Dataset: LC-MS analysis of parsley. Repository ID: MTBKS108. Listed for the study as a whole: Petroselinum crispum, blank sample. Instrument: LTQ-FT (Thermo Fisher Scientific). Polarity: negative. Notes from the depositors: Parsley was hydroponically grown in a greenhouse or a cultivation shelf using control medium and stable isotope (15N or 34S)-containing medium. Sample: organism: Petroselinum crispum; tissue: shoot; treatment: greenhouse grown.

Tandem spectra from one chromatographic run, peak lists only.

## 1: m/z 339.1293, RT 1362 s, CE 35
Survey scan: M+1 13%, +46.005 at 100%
| peak_mz | rel_int |
| ---: | ---: |
| 161.0310 | 6 |
| 207.0247 | 100 |
| 279.1237 | 16 |
| 293.1816 | 26 |
| 321.1486 | 5 |

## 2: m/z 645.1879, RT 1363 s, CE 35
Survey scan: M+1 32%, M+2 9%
| peak_mz | rel_int |
| ---: | ---: |
| 207.0079 | 3 |
| 453.1913 | 11 |
| 513.0987 | 35 |
| 516.4070 | 3 |
| 567.2234 | 41 |
| 581.0813 | 7 |
| 585.2731 | 100 |
| 603.2209 | 10 |
| 613.3489 | 4 |
| 626.9926 | 3 |

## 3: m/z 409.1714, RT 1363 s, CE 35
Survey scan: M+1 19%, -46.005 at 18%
| peak_mz | rel_int |
| ---: | ---: |
| 363.1981 | 100 |
| 365.0981 | 3 |

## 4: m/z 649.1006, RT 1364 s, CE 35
| peak_mz | rel_int |
| ---: | ---: |
| 188.9614 | 6 |
| 252.2289 | 4 |
| 266.2263 | 4 |
| 306.2182 | 15 |
| 310.1274 | 33 |
| 337.0928 | 6 |
| 337.9613 | 4 |
| 342.1368 | 100 |
| 344.1530 | 58 |
| 376.1292 | 35 |
| 399.0137 | 6 |
| 411.7578 | 5 |
| 510.9569 | 4 |
| 520.1205 | 67 |
| 565.1825 | 8 |
| 588.2813 | 13 |
| 607.3155 | 10 |
| 616.1555 | 20 |
| 631.0573 | 27 |

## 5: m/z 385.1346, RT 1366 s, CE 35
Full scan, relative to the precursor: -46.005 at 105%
| peak_mz | rel_int |
| ---: | ---: |
| 273.1561 | 4 |
| 339.2529 | 100 |
| 341.1424 | 7 |
| 342.1391 | 5 |

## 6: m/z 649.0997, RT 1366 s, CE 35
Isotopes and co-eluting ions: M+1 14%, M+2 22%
| peak_mz | rel_int |
| ---: | ---: |
| 252.1707 | 5 |
| 265.9125 | 6 |
| 292.0563 | 7 |
| 306.0376 | 4 |
| 310.1761 | 31 |
| 326.1025 | 5 |
| 338.0487 | 4 |
| 342.0711 | 100 |
| 344.1282 | 80 |
| 376.0150 | 50 |
| 520.3058 | 58 |
| 553.3767 | 5 |
| 565.1105 | 4 |
| 588.4276 | 9 |
| 589.3980 | 4 |
| 597.7561 | 11 |
| 605.2311 | 6 |
| 606.3901 | 15 |
| 607.4513 | 8 |
| 616.3264 | 11 |
| 630.5734 | 11 |
| 631.1740 | 60 |

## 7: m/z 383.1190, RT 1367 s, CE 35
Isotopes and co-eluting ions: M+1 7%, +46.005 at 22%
| peak_mz | rel_int |
| ---: | ---: |
| 113.1320 | 4 |
| 131.0518 | 3 |
| 135.9505 | 3 |
| 174.9064 | 6 |
| 179.0950 | 3 |
| 191.0540 | 5 |
| 207.1548 | 6 |
| 220.9580 | 4 |
| 267.1629 | 4 |
| 321.1620 | 10 |
| 323.1687 | 33 |
| 337.2372 | 8 |
| 339.0721 | 5 |
| 341.1126 | 100 |
| 365.1155 | 20 |

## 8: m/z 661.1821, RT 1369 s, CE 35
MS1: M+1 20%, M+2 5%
| peak_mz | rel_int |
| ---: | ---: |
| 411.0504 | 5 |
| 453.1945 | 6 |
| 463.0882 | 3 |
| 471.2228 | 100 |
| 495.1468 | 10 |
| 513.2761 | 21 |
| 525.0800 | 5 |
| 567.1124 | 11 |
| 585.3046 | 40 |
| 601.2334 | 12 |
| 617.2668 | 3 |
| 619.2521 | 11 |
| 629.2545 | 92 |
| 643.2639 | 24 |

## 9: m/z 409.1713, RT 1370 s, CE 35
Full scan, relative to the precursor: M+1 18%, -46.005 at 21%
| peak_mz | rel_int |
| ---: | ---: |
| 178.8443 | 3 |
| 307.1356 | 4 |
| 363.1444 | 100 |
| 364.9577 | 8 |

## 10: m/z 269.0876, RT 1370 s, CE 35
| peak_mz | rel_int |
| ---: | ---: |
| 149.0873 | 33 |
| 151.0954 | 15 |
| 159.1664 | 3 |
| 166.9562 | 7 |
| 169.1089 | 4 |
| 179.1419 | 4 |
| 181.0232 | 13 |
| 182.7828 | 12 |
| 184.0508 | 3 |
| 185.0013 | 10 |
| 197.2062 | 9 |
| 201.1026 | 26 |
| 207.2410 | 3 |
| 223.0244 | 100 |
| 224.1466 | 8 |
| 225.0222 | 85 |
| 226.1606 | 9 |
| 227.0863 | 22 |
| 240.9796 | 8 |
| 251.0640 | 8 |

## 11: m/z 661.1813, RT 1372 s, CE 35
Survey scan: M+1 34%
| peak_mz | rel_int |
| ---: | ---: |
| 453.1705 | 6 |
| 471.1479 | 68 |
| 495.3228 | 4 |
| 513.1909 | 25 |
| 567.0442 | 13 |
| 569.1581 | 3 |
| 585.1860 | 28 |
| 587.1371 | 4 |
| 601.2064 | 17 |
| 619.1565 | 15 |
| 629.3138 | 100 |
| 643.2715 | 25 |

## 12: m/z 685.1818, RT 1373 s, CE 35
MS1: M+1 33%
| peak_mz | rel_int |
| ---: | ---: |
| 215.1205 | 3 |
| 243.8444 | 5 |
| 300.1864 | 4 |
| 303.0968 | 18 |
| 321.2156 | 6 |
| 363.2792 | 4 |
| 364.0231 | 10 |
| 451.2191 | 4 |
| 478.1242 | 5 |
| 479.3279 | 6 |
| 521.0560 | 14 |
| 522.1789 | 13 |
| 581.0782 | 4 |
| 582.3227 | 10 |
| 594.1458 | 8 |
| 626.2549 | 9 |
| 639.6578 | 7 |
| 667.2726 | 23 |
| 668.1283 | 100 |

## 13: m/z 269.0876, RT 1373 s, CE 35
| peak_mz | rel_int |
| ---: | ---: |
| 133.1334 | 3 |
| 148.9995 | 23 |
| 150.0068 | 4 |
| 150.9922 | 15 |
| 166.9842 | 6 |
| 181.0803 | 10 |
| 183.0100 | 14 |
| 201.0080 | 14 |
| 223.0285 | 100 |
| 224.9429 | 85 |
| 226.2195 | 16 |
| 227.1621 | 15 |
| 241.1017 | 6 |
| 251.1453 | 8 |

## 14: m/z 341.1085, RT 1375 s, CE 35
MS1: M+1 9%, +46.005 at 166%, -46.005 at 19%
| peak_mz | rel_int |
| ---: | ---: |
| 100.9407 | 12 |
| 112.9336 | 19 |
| 119.0199 | 18 |
| 131.0241 | 9 |
| 143.0251 | 19 |
| 149.0564 | 4 |
| 160.8879 | 25 |
| 174.9119 | 3 |
| 178.8906 | 100 |
| 207.1730 | 8 |
| 295.1734 | 31 |
| 297.1691 | 4 |
| 323.2879 | 14 |

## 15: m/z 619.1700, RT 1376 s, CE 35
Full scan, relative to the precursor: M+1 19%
| peak_mz | rel_int |
| ---: | ---: |
| 321.2760 | 9 |
| 359.0255 | 4 |
| 411.1917 | 7 |
| 421.1697 | 6 |
| 429.1813 | 100 |
| 453.3908 | 4 |
| 471.3183 | 19 |
| 503.4725 | 4 |
| 525.3086 | 13 |
| 543.1004 | 65 |
| 569.2371 | 6 |
| 574.9786 | 7 |
| 587.1434 | 59 |
| 588.3904 | 7 |
| 601.2735 | 42 |

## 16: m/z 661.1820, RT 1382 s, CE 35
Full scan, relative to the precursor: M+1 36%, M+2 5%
| peak_mz | rel_int |
| ---: | ---: |
| 471.3967 | 12 |
| 496.2042 | 4 |
| 513.2127 | 6 |
| 533.0129 | 4 |
| 540.0645 | 100 |
| 568.1818 | 6 |
| 585.3275 | 3 |
| 586.2540 | 15 |
| 629.3856 | 4 |
| 630.1541 | 20 |
| 644.3852 | 9 |

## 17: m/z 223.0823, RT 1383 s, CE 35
| peak_mz | rel_int |
| ---: | ---: |
| 135.0276 | 7 |
| 136.9673 | 22 |
| 163.0194 | 100 |
| 177.0579 | 8 |
| 179.0691 | 4 |
| 205.0234 | 7 |

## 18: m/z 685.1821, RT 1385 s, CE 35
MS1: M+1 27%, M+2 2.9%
| peak_mz | rel_int |
| ---: | ---: |
| 321.0538 | 3 |
| 345.1173 | 5 |
| 363.0521 | 3 |
| 478.9703 | 4 |
| 521.0309 | 33 |
| 539.1424 | 4 |
| 581.1915 | 13 |
| 625.2087 | 15 |
| 667.2073 | 100 |

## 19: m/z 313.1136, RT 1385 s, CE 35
| peak_mz | rel_int |
| ---: | ---: |
| 142.9177 | 4 |
| 229.0559 | 10 |
| 267.1157 | 100 |
| 269.1260 | 12 |
| 293.0787 | 3 |
| 295.0748 | 15 |
| 298.1382 | 11 |

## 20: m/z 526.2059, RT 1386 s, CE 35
| peak_mz | rel_int |
| ---: | ---: |
| 303.0269 | 30 |
| 364.1914 | 25 |
| 366.0172 | 47 |
| 382.9517 | 47 |
| 392.0258 | 35 |
| 393.8982 | 60 |
| 436.8900 | 100 |
| 464.4139 | 35 |
| 467.8924 | 35 |
| 479.9171 | 33 |
| 481.8637 | 21 |
| 496.9908 | 47 |
| 497.8252 | 45 |

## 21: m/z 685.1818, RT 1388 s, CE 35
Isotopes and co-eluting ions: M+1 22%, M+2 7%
| peak_mz | rel_int |
| ---: | ---: |
| 303.1004 | 4 |
| 321.0208 | 4 |
| 345.0616 | 7 |
| 521.2014 | 23 |
| 539.0988 | 7 |
| 581.1962 | 21 |
| 625.1588 | 16 |
| 667.2183 | 100 |

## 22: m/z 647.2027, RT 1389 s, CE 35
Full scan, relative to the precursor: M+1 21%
| peak_mz | rel_int |
| ---: | ---: |
| 265.2899 | 16 |
| 319.1285 | 7 |
| 397.2458 | 8 |
| 415.1411 | 12 |
| 485.2574 | 4 |
| 511.2128 | 4 |
| 555.1652 | 14 |
| 573.0074 | 4 |
| 587.3270 | 49 |
| 597.3427 | 6 |
| 605.2822 | 100 |
| 615.3022 | 25 |

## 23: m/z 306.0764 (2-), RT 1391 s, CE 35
| peak_mz | rel_int |
| ---: | ---: |
| 127.9508 | 14 |
| 142.9512 | 10 |
| 160.0415 | 8 |
| 177.1029 | 11 |
| 179.0500 | 7 |
| 210.1826 | 7 |
| 254.1637 | 89 |
| 272.1867 | 100 |
| 288.1051 | 66 |

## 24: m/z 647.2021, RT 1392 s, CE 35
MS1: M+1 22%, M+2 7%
| peak_mz | rel_int |
| ---: | ---: |
| 204.9644 | 3 |
| 265.2687 | 18 |
| 283.2739 | 13 |
| 321.0417 | 3 |
| 329.1311 | 3 |
| 379.2994 | 4 |
| 387.2750 | 6 |
| 397.3129 | 6 |
| 415.1475 | 33 |
| 422.8068 | 4 |
| 429.0609 | 3 |
| 457.2358 | 4 |
| 511.2782 | 16 |
| 555.3401 | 7 |
| 569.4145 | 10 |
| 573.0261 | 14 |
| 587.2554 | 80 |
| 605.2428 | 100 |
| 615.3284 | 35 |

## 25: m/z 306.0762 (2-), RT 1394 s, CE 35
| peak_mz | rel_int |
| ---: | ---: |
| 128.0132 | 7 |
| 142.9642 | 7 |
| 160.0048 | 9 |
| 177.0603 | 8 |
| 179.0827 | 8 |
| 210.1143 | 3 |
| 242.1315 | 3 |
| 254.0884 | 76 |
| 272.1534 | 100 |
| 288.1310 | 72 |

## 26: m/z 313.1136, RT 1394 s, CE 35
| peak_mz | rel_int |
| ---: | ---: |
| 229.0699 | 6 |
| 267.1342 | 100 |
| 268.2348 | 4 |
| 269.1810 | 3 |
| 295.1898 | 8 |
| 298.0801 | 5 |

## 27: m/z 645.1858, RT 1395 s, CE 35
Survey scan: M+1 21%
| peak_mz | rel_int |
| ---: | ---: |
| 295.1533 | 4 |
| 453.1033 | 11 |
| 513.1731 | 28 |
| 567.2094 | 20 |
| 585.2356 | 100 |
| 601.6815 | 3 |
| 603.3417 | 5 |

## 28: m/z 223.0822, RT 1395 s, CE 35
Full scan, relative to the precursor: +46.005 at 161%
| peak_mz | rel_int |
| ---: | ---: |
| 135.0446 | 12 |
| 137.0272 | 24 |
| 163.0157 | 100 |
| 176.9740 | 7 |
| 205.0297 | 10 |

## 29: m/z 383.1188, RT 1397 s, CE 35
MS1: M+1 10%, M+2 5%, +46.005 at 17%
| peak_mz | rel_int |
| ---: | ---: |
| 113.0509 | 29 |
| 129.1470 | 5 |
| 175.0834 | 16 |
| 195.1511 | 6 |
| 199.2543 | 4 |
| 207.1084 | 71 |
| 221.0407 | 10 |
| 247.0708 | 8 |
| 252.2579 | 7 |
| 290.9237 | 9 |
| 310.7171 | 10 |
| 321.2724 | 8 |
| 323.2557 | 52 |
| 325.3107 | 5 |
| 337.0835 | 20 |
| 338.2441 | 7 |
| 339.0483 | 18 |
| 341.2130 | 82 |
| 347.1097 | 30 |
| 351.0757 | 4 |
| 353.8525 | 6 |
| 365.1854 | 100 |

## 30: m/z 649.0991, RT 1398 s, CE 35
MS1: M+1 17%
| peak_mz | rel_int |
| ---: | ---: |
| 252.1465 | 6 |
| 266.2813 | 9 |
| 267.0126 | 5 |
| 283.1864 | 8 |
| 306.0966 | 19 |
| 310.0311 | 16 |
| 342.0070 | 100 |
| 344.1183 | 73 |
| 367.3969 | 5 |
| 376.0918 | 62 |
| 416.2378 | 12 |
| 483.1577 | 5 |
| 520.1756 | 75 |
| 529.2436 | 5 |
| 551.3037 | 5 |
| 588.2203 | 34 |
| 597.2437 | 4 |
| 606.4059 | 22 |
| 607.4258 | 16 |
| 613.7483 | 3 |
| 616.1938 | 8 |
| 631.0729 | 38 |

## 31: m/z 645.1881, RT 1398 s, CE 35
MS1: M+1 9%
| peak_mz | rel_int |
| ---: | ---: |
| 381.3602 | 5 |
| 435.2217 | 6 |
| 453.2098 | 26 |
| 513.1802 | 44 |
| 567.1830 | 34 |
| 585.2357 | 100 |
| 598.5432 | 3 |
| 603.1716 | 10 |

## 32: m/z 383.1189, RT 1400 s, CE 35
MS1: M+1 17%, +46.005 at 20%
| peak_mz | rel_int |
| ---: | ---: |
| 113.0431 | 23 |
| 156.9948 | 18 |
| 159.1008 | 13 |
| 161.0796 | 7 |
| 172.9703 | 4 |
| 175.0310 | 33 |
| 179.0370 | 16 |
| 190.9523 | 10 |
| 202.7964 | 15 |
| 207.0638 | 97 |
| 210.9866 | 7 |
| 231.1451 | 4 |
| 239.0175 | 6 |
| 291.1184 | 16 |
| 295.0438 | 12 |
| 323.1540 | 100 |
| 337.2058 | 6 |
| 339.0471 | 33 |
| 341.0513 | 70 |
| 355.4265 | 5 |
| 365.0833 | 44 |
| 365.8493 | 4 |

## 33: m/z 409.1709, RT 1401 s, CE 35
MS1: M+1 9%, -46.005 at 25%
| peak_mz | rel_int |
| ---: | ---: |
| 179.1184 | 5 |
| 332.7853 | 4 |
| 346.1359 | 4 |
| 363.2112 | 100 |
| 365.1560 | 4 |

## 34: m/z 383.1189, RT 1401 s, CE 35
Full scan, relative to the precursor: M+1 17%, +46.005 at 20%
| peak_mz | rel_int |
| ---: | ---: |
| 325.0069 | 4 |
| 339.1755 | 100 |
| 366.9194 | 3 |

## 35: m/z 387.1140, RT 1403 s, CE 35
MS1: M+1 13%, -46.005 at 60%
| peak_mz | rel_int |
| ---: | ---: |
| 137.9703 | 4 |
| 152.9818 | 23 |
| 197.0219 | 13 |
| 224.9776 | 31 |
| 267.0421 | 18 |
| 341.2191 | 100 |

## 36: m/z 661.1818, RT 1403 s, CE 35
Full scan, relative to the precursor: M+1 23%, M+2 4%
| peak_mz | rel_int |
| ---: | ---: |
| 381.1597 | 5 |
| 411.3518 | 4 |
| 421.2117 | 4 |
| 429.2950 | 5 |
| 435.1063 | 11 |
| 453.2150 | 5 |
| 471.2783 | 83 |
| 495.4222 | 7 |
| 513.2311 | 33 |
| 567.3586 | 15 |
| 585.2634 | 62 |
| 601.4296 | 11 |
| 611.2529 | 8 |
| 619.2222 | 11 |
| 629.2255 | 100 |
| 643.1782 | 44 |

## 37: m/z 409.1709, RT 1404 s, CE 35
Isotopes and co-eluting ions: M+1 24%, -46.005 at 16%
| peak_mz | rel_int |
| ---: | ---: |
| 179.0693 | 7 |
| 341.3794 | 3 |
| 363.1487 | 100 |
| 391.1004 | 4 |

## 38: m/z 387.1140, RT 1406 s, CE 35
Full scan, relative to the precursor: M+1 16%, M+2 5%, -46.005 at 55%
| peak_mz | rel_int |
| ---: | ---: |
| 123.0070 | 5 |
| 138.0366 | 4 |
| 153.1123 | 30 |
| 197.0981 | 12 |
| 225.0570 | 44 |
| 267.0507 | 16 |
| 341.1250 | 100 |

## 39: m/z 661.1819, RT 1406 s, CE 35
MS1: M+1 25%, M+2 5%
| peak_mz | rel_int |
| ---: | ---: |
| 411.1628 | 4 |
| 435.1329 | 6 |
| 453.2259 | 9 |
| 471.2258 | 70 |
| 472.1956 | 4 |
| 495.2407 | 9 |
| 513.1976 | 21 |
| 534.9705 | 3 |
| 567.2319 | 12 |
| 585.3489 | 55 |
| 601.3146 | 7 |
| 617.3116 | 3 |
| 619.3058 | 11 |
| 629.2203 | 100 |
| 643.3385 | 19 |

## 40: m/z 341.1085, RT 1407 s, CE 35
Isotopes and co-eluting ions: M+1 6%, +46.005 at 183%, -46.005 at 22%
| peak_mz | rel_int |
| ---: | ---: |
| 101.0484 | 6 |
| 113.0676 | 14 |
| 118.9731 | 12 |
| 143.0593 | 12 |
| 160.9209 | 16 |
| 178.9522 | 100 |
| 208.1354 | 8 |
| 295.2180 | 56 |
| 300.1979 | 3 |
| 323.1303 | 8 |

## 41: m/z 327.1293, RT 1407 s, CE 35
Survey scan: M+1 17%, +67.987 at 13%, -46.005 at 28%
| peak_mz | rel_int |
| ---: | ---: |
| 281.1558 | 100 |

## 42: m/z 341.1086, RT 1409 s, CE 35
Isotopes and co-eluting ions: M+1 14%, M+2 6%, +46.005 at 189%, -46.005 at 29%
| peak_mz | rel_int |
| ---: | ---: |
| 100.9799 | 8 |
| 112.9299 | 19 |
| 119.0492 | 11 |
| 130.9174 | 7 |
| 143.0659 | 20 |
| 160.9820 | 24 |
| 178.9976 | 100 |
| 208.1420 | 7 |
| 209.0883 | 5 |
| 265.0831 | 3 |
| 281.1327 | 4 |
| 295.2140 | 57 |
| 296.3664 | 4 |
| 323.1918 | 11 |

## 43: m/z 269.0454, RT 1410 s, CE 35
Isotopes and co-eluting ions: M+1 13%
| peak_mz | rel_int |
| ---: | ---: |
| 132.9398 | 4 |
| 148.9148 | 26 |
| 150.9292 | 12 |
| 159.1081 | 9 |
| 181.0531 | 19 |
| 183.0779 | 11 |
| 185.0249 | 6 |
| 197.0012 | 5 |
| 201.0922 | 21 |
| 223.0323 | 94 |
| 223.9948 | 5 |
| 225.0635 | 100 |
| 226.2058 | 7 |
| 227.1407 | 16 |
| 240.9675 | 6 |
| 251.1484 | 7 |

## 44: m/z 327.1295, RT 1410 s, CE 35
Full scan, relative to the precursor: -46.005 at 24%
| peak_mz | rel_int |
| ---: | ---: |
| 281.1466 | 100 |

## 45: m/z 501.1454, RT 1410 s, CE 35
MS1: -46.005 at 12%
| peak_mz | rel_int |
| ---: | ---: |
| 455.1653 | 100 |

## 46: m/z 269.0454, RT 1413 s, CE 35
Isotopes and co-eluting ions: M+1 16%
| peak_mz | rel_int |
| ---: | ---: |
| 133.1038 | 3 |
| 148.9146 | 28 |
| 151.0987 | 15 |
| 159.0473 | 6 |
| 166.9576 | 6 |
| 181.1698 | 5 |
| 182.9796 | 15 |
| 184.9857 | 4 |
| 197.1075 | 10 |
| 201.1139 | 22 |
| 210.1678 | 4 |
| 223.0495 | 84 |
| 224.1544 | 7 |
| 225.0320 | 100 |
| 226.1175 | 6 |
| 227.0916 | 9 |
| 241.2590 | 8 |

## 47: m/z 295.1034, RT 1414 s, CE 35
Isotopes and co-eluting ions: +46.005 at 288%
| peak_mz | rel_int |
| ---: | ---: |
| 100.9668 | 14 |
| 115.0882 | 20 |
| 131.0255 | 3 |
| 133.0735 | 100 |
| 143.1217 | 4 |
| 161.0235 | 5 |
| 203.0516 | 4 |
| 249.1686 | 11 |
| 251.1257 | 48 |
| 277.2025 | 13 |

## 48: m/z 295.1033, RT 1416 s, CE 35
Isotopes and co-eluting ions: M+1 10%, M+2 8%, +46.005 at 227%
| peak_mz | rel_int |
| ---: | ---: |
| 89.0493 | 8 |
| 101.0061 | 14 |
| 113.0795 | 5 |
| 115.0060 | 21 |
| 118.9907 | 11 |
| 133.0414 | 100 |
| 160.9953 | 5 |
| 175.0490 | 4 |
| 178.8862 | 5 |
| 183.1662 | 4 |
| 187.1705 | 5 |
| 209.0264 | 3 |
| 233.2054 | 4 |
| 248.9132 | 5 |
| 251.1283 | 68 |
| 267.2359 | 3 |
| 276.7686 | 8 |

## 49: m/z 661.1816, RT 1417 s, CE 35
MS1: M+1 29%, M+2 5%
| peak_mz | rel_int |
| ---: | ---: |
| 207.9000 | 3 |
| 381.8610 | 3 |
| 394.4084 | 6 |
| 430.3590 | 5 |
| 453.0782 | 4 |
| 471.2267 | 14 |
| 472.2834 | 43 |
| 495.1761 | 3 |
| 514.3741 | 22 |
| 540.0102 | 6 |
| 566.9262 | 4 |
| 568.2674 | 5 |
| 585.1699 | 5 |
| 586.3660 | 34 |
| 602.1707 | 9 |
| 617.5155 | 6 |
| 618.5057 | 3 |
| 620.1844 | 5 |
| 629.2427 | 15 |
| 630.1250 | 100 |
| 644.3992 | 17 |

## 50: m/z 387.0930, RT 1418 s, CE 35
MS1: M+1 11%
| peak_mz | rel_int |
| ---: | ---: |
| 138.0050 | 6 |
| 153.0527 | 31 |
| 197.0417 | 13 |
| 225.0972 | 43 |
| 266.9654 | 18 |
| 341.1004 | 100 |

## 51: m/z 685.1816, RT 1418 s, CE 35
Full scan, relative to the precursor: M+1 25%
| peak_mz | rel_int |
| ---: | ---: |
| 302.8813 | 4 |
| 320.9538 | 5 |
| 345.0134 | 6 |
| 521.0606 | 18 |
| 539.0820 | 7 |
| 581.2628 | 17 |
| 625.1971 | 13 |
| 667.1166 | 100 |

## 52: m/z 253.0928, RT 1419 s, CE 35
| peak_mz | rel_int |
| ---: | ---: |
| 167.0669 | 7 |
| 169.0076 | 4 |
| 191.0428 | 4 |
| 193.0903 | 6 |
| 205.1646 | 3 |
| 206.9726 | 100 |
| 209.0985 | 8 |
| 223.0655 | 3 |
| 225.1880 | 4 |
| 235.0592 | 10 |

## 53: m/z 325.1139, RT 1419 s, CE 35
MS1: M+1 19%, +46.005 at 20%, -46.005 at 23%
| peak_mz | rel_int |
| ---: | ---: |
| 178.9293 | 6 |
| 181.1334 | 12 |
| 232.9740 | 4 |
| 241.0155 | 3 |
| 249.0524 | 5 |
| 261.0451 | 4 |
| 279.0399 | 100 |

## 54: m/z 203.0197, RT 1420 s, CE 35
| peak_mz | rel_int |
| ---: | ---: |
| 68.9695 | 35 |
| 73.0150 | 11 |
| 87.0356 | 9 |
| 96.9071 | 100 |
| 97.9665 | 4 |
| 98.8884 | 6 |
| 111.0301 | 4 |
| 114.9664 | 37 |
| 117.0412 | 6 |
| 127.0021 | 8 |
| 129.0373 | 6 |
| 140.9891 | 89 |
| 142.8404 | 9 |
| 145.0369 | 3 |
| 156.0985 | 21 |
| 156.9867 | 21 |
| 158.0957 | 4 |
| 159.0601 | 27 |
| 184.9659 | 24 |

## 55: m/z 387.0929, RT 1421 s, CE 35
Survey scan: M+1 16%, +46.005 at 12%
| peak_mz | rel_int |
| ---: | ---: |
| 123.0486 | 4 |
| 137.9570 | 5 |
| 153.0258 | 39 |
| 197.0934 | 17 |
| 225.0528 | 50 |
| 267.0197 | 20 |
| 341.1168 | 100 |

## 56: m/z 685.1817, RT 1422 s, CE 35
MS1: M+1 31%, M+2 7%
| peak_mz | rel_int |
| ---: | ---: |
| 321.0665 | 5 |
| 345.0807 | 4 |
| 362.8382 | 4 |
| 521.1961 | 19 |
| 539.0759 | 6 |
| 581.2579 | 13 |
| 625.2077 | 11 |
| 667.0851 | 100 |

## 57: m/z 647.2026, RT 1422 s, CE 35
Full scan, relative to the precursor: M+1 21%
| peak_mz | rel_int |
| ---: | ---: |
| 265.2423 | 12 |
| 283.3314 | 6 |
| 325.2924 | 4 |
| 379.1794 | 7 |
| 397.1567 | 9 |
| 415.2019 | 24 |
| 511.2599 | 10 |
| 529.2926 | 10 |
| 555.2350 | 6 |
| 568.9785 | 4 |
| 573.3251 | 11 |
| 587.2753 | 100 |
| 597.3503 | 7 |
| 605.2237 | 92 |
| 615.2956 | 46 |
| 629.0794 | 11 |

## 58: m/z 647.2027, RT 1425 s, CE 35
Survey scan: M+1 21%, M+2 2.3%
| peak_mz | rel_int |
| ---: | ---: |
| 265.1084 | 18 |
| 283.1071 | 11 |
| 319.2775 | 4 |
| 339.3217 | 4 |
| 344.3418 | 3 |
| 379.2612 | 4 |
| 397.2421 | 18 |
| 415.2513 | 26 |
| 439.2308 | 4 |
| 457.2270 | 4 |
| 529.3378 | 15 |
| 537.3935 | 3 |
| 555.4567 | 5 |
| 569.1837 | 7 |
| 573.4373 | 5 |
| 587.2280 | 78 |
| 605.2116 | 100 |
| 615.2192 | 64 |
| 628.9852 | 5 |

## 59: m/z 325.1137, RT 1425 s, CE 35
| peak_mz | rel_int |
| ---: | ---: |
| 163.1225 | 6 |
| 179.0675 | 8 |
| 181.0339 | 15 |
| 223.0189 | 3 |
| 233.0548 | 4 |
| 249.1635 | 5 |
| 261.0315 | 7 |
| 279.0552 | 100 |
| 280.9580 | 5 |

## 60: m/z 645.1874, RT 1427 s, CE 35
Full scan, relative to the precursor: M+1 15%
| peak_mz | rel_int |
| ---: | ---: |
| 435.0607 | 8 |
| 453.1819 | 11 |
| 495.1183 | 5 |
| 513.2410 | 30 |
| 567.2330 | 28 |
| 585.2894 | 100 |
| 603.3256 | 5 |
| 613.2192 | 5 |
